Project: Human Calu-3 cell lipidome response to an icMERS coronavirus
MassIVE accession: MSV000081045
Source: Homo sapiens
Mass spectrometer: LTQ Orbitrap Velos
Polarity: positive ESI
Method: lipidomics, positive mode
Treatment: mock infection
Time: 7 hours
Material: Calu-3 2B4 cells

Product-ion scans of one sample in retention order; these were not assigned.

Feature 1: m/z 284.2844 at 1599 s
247.1697:5 248.2693:3 249.2198:46 266.2562:13 267.2235:100 268.1590:2

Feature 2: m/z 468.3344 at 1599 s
155.0112:3 164.9209:2 294.3159:50 295.3192:43 296.3228:100 312.3262:22 313.3296:19 314.3332:54 393.2973:4 394.2990:21 449.3235:4 450.3257:66 468.3359:85

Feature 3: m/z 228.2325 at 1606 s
88.0445:44 97.0912:13 102.0809:35 109.0654:8 114.0407:9 116.1093:22 128.1467:16 151.1736:6 165.1917:6 166.0789:8 172.1959:12 175.2120:13 182.1942:8 186.1205:25 193.1773:35 200.1932:10 210.0844:88 211.1834:100

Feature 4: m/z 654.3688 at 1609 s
128.9535:65 164.9193:100 231.8661:51 252.2742:48 377.6908:51 432.8441:53 433.7465:52 449.2448:57

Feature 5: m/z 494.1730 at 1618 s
211.1001:4 214.0702:4 339.4001:8 392.3273:4 408.4239:4 409.0823:6 422.0006:4 431.4819:10 434.3508:7 449.5455:5 451.2107:7 457.3307:5 458.5273:6 459.3817:8 474.4521:4 475.3411:41 476.3558:100 477.2293:15

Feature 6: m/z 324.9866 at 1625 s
94.9865:6 109.1026:9 111.1115:6 121.0627:5 123.1132:10 137.0829:10 181.1375:6 191.1691:8 205.2046:6 212.1053:10 249.2683:10 264.2162:4 265.2109:9 267.2183:9 289.2809:9 306.1996:12 307.2784:100 308.3372:7

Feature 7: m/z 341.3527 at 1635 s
120.0348:5 128.9537:58 233.1792:6 234.9177:20 270.2714:6 290.3524:6 324.9860:100 325.9869:30

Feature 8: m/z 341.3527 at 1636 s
110.9438:8 191.2131:9 197.1603:8 213.1246:8 258.2331:8 263.2022:8 267.2665:12 269.2576:23 281.0497:23 282.1947:11 299.2298:14 300.2361:8 305.3261:10 309.2870:8 323.2442:87 324.2738:96 325.0407:100 326.1328:67

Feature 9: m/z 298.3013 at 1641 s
136.1120:2 227.2723:2 228.2632:2 263.2639:49 280.3281:12 281.2874:100 282.1253:2

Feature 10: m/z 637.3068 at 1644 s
133.0861:4 147.1169:2 165.0316:3 177.1121:2 184.0733:1 297.1266:2 337.0238:6 353.1881:13 393.0868:19 449.1479:1 469.1180:3 525.1797:20 581.2407:50 581.3203:2 637.3037:100

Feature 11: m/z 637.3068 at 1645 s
353.2538:6 393.1866:2 525.3002:4 581.3119:100 581.9941:3 629.1053:46

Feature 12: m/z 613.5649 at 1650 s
239.1204:9 283.2410:7 353.3809:13 357.0978:16 358.1620:15 363.3727:8 425.2083:7 502.4548:21 524.8489:8 528.0165:12 529.1549:16 553.3386:9 555.2400:23 569.2553:18 595.6631:18 596.5818:100 597.4742:18 613.5579:54

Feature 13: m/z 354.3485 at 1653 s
103.0178:85 108.9907:5 151.0604:5 166.0344:4 175.0391:49 194.1071:7 196.0780:6 264.1823:5 265.3052:5 291.3611:5 294.2392:6 295.2079:5 298.8035:8 312.1470:5 319.3400:12 325.8502:5 336.2789:100 337.1937:46

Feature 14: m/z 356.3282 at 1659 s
97.1005:3 139.1830:3 200.2472:2 217.1146:4 254.3122:5 266.9979:4 271.0597:2 295.3066:4 300.2437:2 310.3798:5 311.3572:5 312.2682:3 314.2384:3 328.2981:2 338.3540:100 339.3569:14

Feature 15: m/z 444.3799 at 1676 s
109.1016:19 128.9536:34 134.0298:11 164.9229:12 167.0703:12 172.1234:10 274.9106:17 296.3309:24 300.3258:64 311.2944:100 324.3422:12 325.3102:26 426.4302:36

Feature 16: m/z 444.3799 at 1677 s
228.1408:11 309.3579:11 311.3584:71 341.1966:14 359.0352:15 359.9946:26 363.1816:14 371.4246:10 381.7907:13 384.3332:24 386.3076:16 388.2263:12 401.3104:15 421.9401:10 426.4661:79 427.4042:60 428.3978:18 429.1893:100

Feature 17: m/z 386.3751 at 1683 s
176.9291:3 197.1414:4 218.2605:3 244.1560:3 255.2208:3 288.2289:3 312.3408:4 321.2373:3 325.3236:9 327.1215:7 329.0846:3 330.2423:4 341.3421:10 350.3712:11 351.2953:4 359.1094:3 368.4170:100 369.3588:49

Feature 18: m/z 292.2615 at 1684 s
123.9127:6 128.9538:100 163.0344:5 206.9786:20 216.7558:6 234.9155:7 274.1875:6 274.2610:17 275.1977:12 292.2631:72

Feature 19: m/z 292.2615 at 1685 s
121.0361:7 149.8249:7 152.1231:7 155.2027:7 163.1336:7 175.1658:7 191.1414:8 207.0141:9 218.2583:7 232.0880:7 233.1368:14 235.1987:7 247.7818:11 257.2422:26 261.1533:9 264.2722:6 274.2377:100 275.2467:69

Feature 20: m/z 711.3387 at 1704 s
369.2957:14 425.4775:4 501.3726:3 527.6104:3 565.4434:5 613.6869:5 625.5928:3 626.3852:4 627.3371:7 634.6729:3 652.3235:10 653.4282:100 655.5394:4 668.5625:6 676.5267:3 693.4573:16 694.6304:3 702.9629:6

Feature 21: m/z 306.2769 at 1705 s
111.1365:8 177.1693:13 179.0207:8 201.1520:9 206.0438:8 219.9584:10 222.1990:14 232.2511:9 236.2343:12 247.1812:19 248.0164:9 249.0969:11 263.1819:12 264.1286:11 265.0195:13 271.2005:29 288.1738:77 289.1786:100

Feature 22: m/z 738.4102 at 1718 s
213.2020:4 530.3907:3 532.4141:3 548.2803:100 549.3533:17 651.7285:3 653.2506:6 679.5367:5 680.3802:3 682.4822:2 695.4010:2 720.4399:10 721.3459:2

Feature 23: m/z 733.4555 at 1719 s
184.0426:69 265.2082:20 420.2893:10 464.3572:10 479.4342:11 546.5452:9 592.3199:12 631.4532:16 635.7358:20 645.7130:11 648.6069:20 649.4011:15 673.4335:20 675.5125:20 689.6468:13 698.3277:35 715.7706:20 716.5263:100

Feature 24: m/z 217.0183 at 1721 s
88.9708:3 111.0728:14 115.1081:4 123.1481:4 140.1303:6 147.0957:9 155.1208:77 156.0213:2 157.0662:100 158.8068:3 161.1040:3 175.2144:14 176.0860:6 199.0610:98

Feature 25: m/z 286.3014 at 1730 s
84.0514:6 105.0190:16 167.1314:6 177.0871:33 205.0234:5 212.1882:12 223.1906:10 226.2526:7 228.1404:9 240.1974:14 243.2683:6 244.1487:8 250.2946:6 258.1843:11 259.2744:8 262.0182:5 268.2497:100 269.2294:72

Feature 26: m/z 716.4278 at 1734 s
151.0078:5 179.0142:7 184.0865:6 191.0956:19 207.0505:61 285.1154:6 410.1837:100 546.7501:8 548.2023:48 603.7490:6 604.4719:19 631.6691:7 657.6586:10 659.7489:8 660.4445:32 663.5998:4 698.7635:16 699.6890:6

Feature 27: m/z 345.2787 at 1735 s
173.1309:8 201.0986:100 202.1291:8 219.1808:15 299.2666:4 303.2589:2 327.3862:10 328.3654:3

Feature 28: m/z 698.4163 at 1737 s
191.1416:7 323.3095:3 325.3052:3 452.3059:24 453.4744:4 506.2324:2 508.2820:31 586.4663:8 600.5518:13 601.9064:3 613.3884:4 638.2540:5 640.5838:5 642.4149:100 643.2017:7 655.1409:3 680.7930:6 681.6600:8

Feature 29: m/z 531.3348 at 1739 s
163.0830:7 217.0721:8 251.2272:8 267.1911:8 275.3140:11 331.3113:9 410.4383:7 447.1880:10 455.6891:7 459.5214:8 471.3215:8 472.4281:16 475.4270:7 489.3637:10 495.8926:9 513.5090:100 514.5493:25 522.5927:25

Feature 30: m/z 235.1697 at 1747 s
109.1461:24 113.0733:14 125.0336:5 128.8694:17 131.1213:10 137.0772:6 140.0878:6 149.0110:8 151.0866:5 161.0569:9 165.2005:8 175.0785:13 179.1789:28 192.1407:8 193.0629:95 194.0884:17 199.0889:16 217.2183:100

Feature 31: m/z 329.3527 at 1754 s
109.1104:5 135.0565:14 137.1572:11 174.9302:22 187.1072:5 195.9753:6 197.1137:9 209.1600:20 245.1551:7 251.0909:46 253.0102:100 255.2054:15 265.2697:6 269.2750:9 270.3101:13 283.2711:6 293.2622:6 311.3219:67

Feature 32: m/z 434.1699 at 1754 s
98.9839:18 128.9536:9 163.0613:13 237.0797:100 274.7158:2

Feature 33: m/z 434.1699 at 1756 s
237.0066:30 320.9681:3 322.9361:5 349.0393:2 375.3185:2 385.0857:100 415.5056:3 416.8778:38

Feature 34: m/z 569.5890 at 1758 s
128.9538:3 284.2952:52 285.2987:100 286.3018:43

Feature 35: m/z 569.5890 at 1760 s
284.2966:48 285.2907:100 286.2937:52

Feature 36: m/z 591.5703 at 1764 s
184.1668:6 306.2887:38 307.3511:100 308.3304:41 309.2311:2 449.4114:2 451.3320:2 460.4651:5 506.3089:4 507.2756:4 509.3947:3 529.1183:3 531.4650:7 533.6555:3 547.1459:3 556.7540:6 573.5746:23 574.6119:17

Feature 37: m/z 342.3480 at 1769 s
75.0328:51 97.0738:39 139.1777:74 177.2189:41 184.0533:33 197.2544:27 211.1672:31 231.1258:35 240.2955:38 243.1340:71 245.2578:50 255.1646:39 259.2036:81 269.2854:49 283.3298:100 285.2870:43 287.3527:24 299.2222:92

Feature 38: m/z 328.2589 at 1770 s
139.9909:5 174.9970:6 239.2792:4 243.0355:3 246.9732:4 250.9485:20 252.0379:12 252.9478:41 268.2013:9 269.2401:3 280.3232:4 283.1101:4 286.0333:8 292.1860:6 293.3322:4 301.1451:4 310.3036:100 311.2844:43

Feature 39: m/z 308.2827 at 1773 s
164.9205:3 262.1122:3 273.2578:9 290.1753:4 291.2680:13 308.2809:100

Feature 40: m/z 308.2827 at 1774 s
95.0997:3 97.0698:5 109.0946:6 206.2533:4 217.2119:5 220.2220:4 224.1913:7 226.0276:3 231.2828:4 248.1749:5 249.2760:6 251.3103:3 272.1898:6 273.2468:32 280.3154:7 290.2982:46 291.2736:100 292.2737:7

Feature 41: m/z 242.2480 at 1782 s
88.1197:8 102.0043:12 113.1526:6 116.1164:12 136.1184:4 142.1549:11 153.1601:5 171.0962:5 182.1768:4 183.1702:8 184.1156:11 186.1659:8 197.1948:8 199.0147:5 200.1693:14 212.1875:5 224.1780:30 225.1989:100

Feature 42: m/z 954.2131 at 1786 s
340.0183:12 551.2464:4 580.3113:100 598.2351:27 670.5726:6 705.3298:8 791.6307:4 853.7675:4 867.7729:10 869.7134:4 881.4168:3 896.2664:3 909.7205:3 911.9454:6 935.8313:11 936.8939:10 939.8253:4 942.0817:14

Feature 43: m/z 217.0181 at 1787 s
99.1103:4 111.0217:25 114.1075:7 129.0606:23 130.0836:10 133.1781:18 135.1323:3 147.0739:8 155.0998:90 157.0994:64 158.1261:9 161.1800:14 171.1876:9 172.0787:5 173.1049:100 174.7973:7 189.1189:7 199.0807:98

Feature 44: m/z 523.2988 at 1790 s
115.0010:3 116.9505:18 193.0557:12 221.1341:10 309.2086:8 311.2232:2 323.2198:2 325.1956:50 401.2036:100 463.4696:5 505.3391:8

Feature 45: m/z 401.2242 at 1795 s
193.0884:3 195.1534:3 247.2957:3 259.2282:4 301.2877:4 313.2954:7 316.2185:2 327.1935:2 341.1134:8 343.0764:3 345.1685:100 346.2495:9 355.3244:5 357.1613:4 358.2791:3 383.2955:49 384.3819:4 393.1893:6

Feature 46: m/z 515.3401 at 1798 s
128.9540:10 140.0885:6 164.0131:6 247.9611:5 403.2024:16 412.7355:5 441.2561:30 459.2665:100

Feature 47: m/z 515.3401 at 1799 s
209.2596:3 253.0371:3 311.1747:3 345.3569:3 361.3820:2 403.3723:3 427.3870:6 430.8656:4 441.3205:21 455.3370:7 455.9964:2 457.4163:5 459.2991:100 485.0575:4 496.4689:5 497.4651:30 498.4158:5 499.3852:2

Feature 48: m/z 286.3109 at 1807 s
71.9626:3 104.9776:4 162.9379:3 167.0543:4 170.1676:4 172.0883:6 177.0505:7 198.1512:2 201.1463:6 205.1073:3 212.1118:5 213.1475:3 223.1084:5 227.1899:5 232.2431:3 244.2457:5 268.2881:100 269.2770:59

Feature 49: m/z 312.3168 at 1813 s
227.1670:2 228.2574:2 242.3022:4 256.2434:4 275.3266:3 276.2723:4 277.2766:43 294.2514:9 295.3099:100

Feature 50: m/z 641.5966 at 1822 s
311.2524:37 372.3543:32 469.4176:49 471.5388:33 509.3864:62 520.5819:37 554.3564:49 555.3306:33 556.1614:32 560.3837:50 582.4791:55 583.5394:59 584.6992:49 586.3151:50 605.4536:33 606.6191:54 623.6680:75 624.5927:100

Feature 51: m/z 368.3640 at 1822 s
95.0849:6 109.1010:6 128.9538:12 145.0690:3 164.9310:4 167.1991:4 168.1571:4 186.8961:3 206.9769:8 223.8681:4 283.7677:4 295.2999:9 306.0955:3 327.0789:6 329.1906:3 329.3752:4 340.3581:100 350.3425:7

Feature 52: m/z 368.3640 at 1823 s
239.1614:4 242.2868:3 277.1753:3 278.2621:4 281.2456:7 284.3385:5 295.0662:7 295.7553:4 307.2615:3 308.2047:3 309.2807:7 324.3411:5 327.2378:6 333.3090:6 338.9193:4 340.3958:100 350.3315:33 351.4203:11

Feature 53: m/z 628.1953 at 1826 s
222.9263:37 341.3563:40 355.1855:23 371.0927:100 445.1230:79 468.2602:11 483.5270:10 543.1769:35 558.2319:12 568.3491:14 569.3442:19 570.2758:19 571.1968:11 572.4637:11 593.0604:54 609.5288:16 610.4492:64 611.4082:81

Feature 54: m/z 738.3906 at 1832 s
362.2263:3 432.1326:5 442.8814:3 548.3083:23 549.2513:8 579.2994:3 591.5795:3 595.7573:6 640.4948:3 651.0649:6 653.4786:8 679.8658:3 682.5311:3 694.3658:3 695.4951:100 703.5172:3 720.3459:5 721.7971:4

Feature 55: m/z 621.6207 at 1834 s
194.9357:5 262.7821:5 275.8796:4 293.7445:5 310.3521:65 311.3033:100 312.3369:76 338.2817:11 427.3231:6 493.5313:5 537.3395:5 547.4867:5 559.4403:5 561.5430:8 563.4621:7 586.4030:11 603.4526:26 604.5334:15

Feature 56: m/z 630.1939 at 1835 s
225.1789:13 346.1998:20 447.4568:31 448.8697:17 453.4354:14 471.1393:20 525.4199:17 542.7046:11 543.3718:19 545.2297:20 557.4086:10 566.5610:12 570.3233:38 585.2455:12 595.2078:23 611.5551:37 612.4520:100 613.4336:70

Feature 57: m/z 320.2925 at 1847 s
107.9491:7 120.9742:8 139.0325:17 164.9167:9 201.2489:11 209.0786:9 211.0941:9 231.0505:11 233.1936:8 257.9947:15 262.1916:8 264.3258:18 274.2611:12 276.7207:24 279.0810:7 285.1981:35 302.2461:100 303.1639:35

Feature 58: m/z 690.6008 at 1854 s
184.0460:30 329.3036:46 331.3324:23 381.4717:29 384.3785:24 385.3244:26 406.2798:40 407.2973:49 546.2979:24 559.5388:22 627.7729:23 629.7174:23 630.6366:100 631.8383:45 632.8004:22 634.7466:25 672.7513:43 673.6299:22

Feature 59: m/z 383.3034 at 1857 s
123.1167:3 221.8940:3 304.0499:2 323.2265:50 324.2320:5 327.0797:4 341.2357:15 355.3766:17 365.3189:3 376.8368:3 383.3011:100

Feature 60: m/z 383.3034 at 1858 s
253.1676:4 257.1603:5 281.2047:7 287.1593:3 295.2193:5 301.2005:7 309.1991:4 321.3398:3 323.2148:100 324.3331:20 325.1098:5 339.2908:4 341.0992:4 342.0735:7 347.3483:6 355.4346:22 365.2895:57 366.3296:15

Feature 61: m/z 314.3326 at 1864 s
95.1253:1 117.0396:2 134.8799:1 141.0346:2 191.0115:1 196.1410:1 203.1033:1 255.0639:1 256.0259:2 268.3037:2 269.2515:2 270.2424:2 272.3000:3 279.2304:3 284.3083:2 296.2064:16 297.2049:11 314.3339:100

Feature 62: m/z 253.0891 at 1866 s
59.0077:19 109.0009:7 123.0711:17 137.1443:10 138.0048:9 151.1469:14 169.0746:22 174.9380:8 179.2010:6 193.0503:31 195.0903:44 197.2352:14 207.1577:11 211.1090:52 217.1710:20 221.2135:7 235.2178:100 236.2280:21

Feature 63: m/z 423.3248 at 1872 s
126.9901:14 223.1877:6 319.2658:11 333.3373:12 335.2604:5 339.0026:9 361.3432:9 363.3177:16 365.3458:6 377.3588:5 378.3764:6 381.4690:5 382.2082:52 387.3803:7 395.3022:7 404.0757:6 405.3499:100 406.3537:17

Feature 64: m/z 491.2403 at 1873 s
113.0003:2 142.9390:3 164.9220:3 169.0264:7 184.9857:9 206.9767:9 207.9763:3 208.9839:4 223.9784:8 224.9792:100 329.2407:3 378.1933:3 379.1942:4 487.2103:10 489.2245:36 491.2409:62

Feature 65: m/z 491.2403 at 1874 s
164.8745:12 169.0398:21 206.9433:43 329.2688:8 361.7656:8 375.3359:8 379.2805:7 389.4309:15 403.2554:19 417.3993:9 431.4493:55 433.4668:18 434.3900:11 435.3985:92 456.4756:8 473.4960:100 474.4491:21 489.3405:27

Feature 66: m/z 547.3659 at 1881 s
133.0579:8 137.0101:8 164.8436:9 215.2203:10 241.0760:10 277.1759:10 339.3988:9 429.6863:8 443.3780:18 446.1657:9 485.5393:14 487.5493:40 489.5199:30 503.5415:13 528.4077:13 529.5912:100 530.5010:48 531.5240:10

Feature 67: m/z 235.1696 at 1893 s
124.1625:12 128.9320:23 130.9604:11 147.1952:15 165.0864:9 165.9406:19 173.1725:8 175.1290:20 177.1224:25 179.1729:63 189.0355:13 191.0811:10 193.0232:57 193.9715:18 199.1889:8 207.2480:11 217.1206:100 218.0614:9

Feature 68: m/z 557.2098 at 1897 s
183.0789:16 339.9648:15 472.3094:2 538.2856:5 539.5825:26 540.1990:100

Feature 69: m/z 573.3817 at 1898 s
333.2282:25 442.4160:19 452.3697:25 486.9081:34 488.2611:22 489.0192:28 503.4891:21 510.8057:19 513.2938:30 515.4493:100 527.8256:40 528.8463:22 537.5848:55 548.1011:21 554.4283:21 555.4692:98 556.7304:32 564.6846:35

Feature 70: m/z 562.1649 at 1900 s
270.2503:10 334.3841:8 361.3280:100 362.3660:15 421.3940:31 471.7189:10 475.9145:14 477.0453:15 502.6615:11 504.2363:8 514.8729:9 516.2183:38 517.4851:66 518.1281:9 533.7274:9 543.6100:43 544.4591:79 545.4268:25

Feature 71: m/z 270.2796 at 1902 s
88.0981:6 111.0940:6 122.0563:5 156.0569:9 165.0440:8 168.1784:5 189.1270:7 201.1538:11 206.9945:32 210.0238:7 212.2353:6 213.2561:19 228.2154:7 234.2648:8 235.2879:30 242.2687:5 252.3177:56 253.3039:100

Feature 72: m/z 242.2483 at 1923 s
108.9416:16 111.0287:12 160.9428:18 167.0347:14 168.0707:28 176.0368:23 182.2082:14 183.2305:11 184.1453:34 186.1829:13 189.1563:11 190.1700:12 194.1740:10 200.0404:11 206.1880:14 207.1824:17 224.2437:44 225.2271:100

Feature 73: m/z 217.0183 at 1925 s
95.0473:4 110.9717:12 129.1039:9 130.0669:2 133.0025:2 145.0212:5 147.1847:3 155.0827:31 157.0776:40 158.0278:7 158.9449:3 173.1002:100 175.0499:12 175.8629:3 199.1123:86

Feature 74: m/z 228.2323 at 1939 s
69.0755:11 88.1159:66 102.0626:30 114.0662:17 126.1697:11 128.0786:34 149.9971:12 168.0535:22 169.1402:28 170.1497:27 182.1888:13 186.1714:44 188.2310:10 192.1882:39 193.1708:39 200.1111:20 210.1761:100 211.1687:86
